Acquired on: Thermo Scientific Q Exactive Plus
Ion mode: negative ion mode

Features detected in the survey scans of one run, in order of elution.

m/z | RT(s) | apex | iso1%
550.1658 | 89 | 2.6e5 | 19
456.1852 | 89 | 1.5e5 | -
613.1615 | 89 | 9.5e4 | -
232.0830 | 89 | 9.0e4 | -
273.0733 | 90 | 1.1e6 | 10
222.0411 | 90 | 6.3e5 | 11
290.0634 | 90 | 3.3e5 | -
130.0511 | 90 | 3.0e5 | -
286.0506 | 90 | 2.9e5 | 15
535.1549 | 90 | 2.1e5 | 20
365.0411 | 90 | 2.0e5 | 21
500.2115 | 90 | 1.8e5 | -
360.1419 | 90 | 1.6e5 | -
335.1463 | 90 | 1.6e5 | -
268.0709 | 90 | 1.2e5 | -
303.0505 | 90 | 1.1e5 | -
189.0884 | 90 | 9.0e4 | -
557.2216 | 91 | 4.2e5 | 22
485.2006 | 91 | 3.8e5 | 20
330.0695 | 91 | 3.3e5 | 12
326.0568 | 91 | 2.6e5 | 15
441.1742 | 91 | 2.1e5 | 18
129.1035 | 91 | 1.1e5 | -
445.1943 | 91 | 1.0e5 | -
317.0994 | 91 | 9.8e4 | -
391.2203 | 91 | 8.9e4 | -
332.1468 | 91 | 8.0e5 | 16
435.2464 | 91 | 2.2e5 | -
276.1027 | 91 | 9.6e4 | -
199.0728 | 91 | 8.8e4 | -
499.1804 | 91 | 8.7e4 | -
280.1154 | 92 | 3.0e5 | -
301.1522 | 92 | 1.3e5 | -
235.0762 | 92 | 9.7e4 | -
196.0254 | 92 | 8.6e4 | -
213.0886 | 93 | 1.0e6 | 9
313.1636 | 93 | 1.8e5 | -
262.0872 | 93 | 1.1e5 | -
290.0821 | 93 | 1.1e5 | -
463.2054 | 93 | 1.1e5 | -
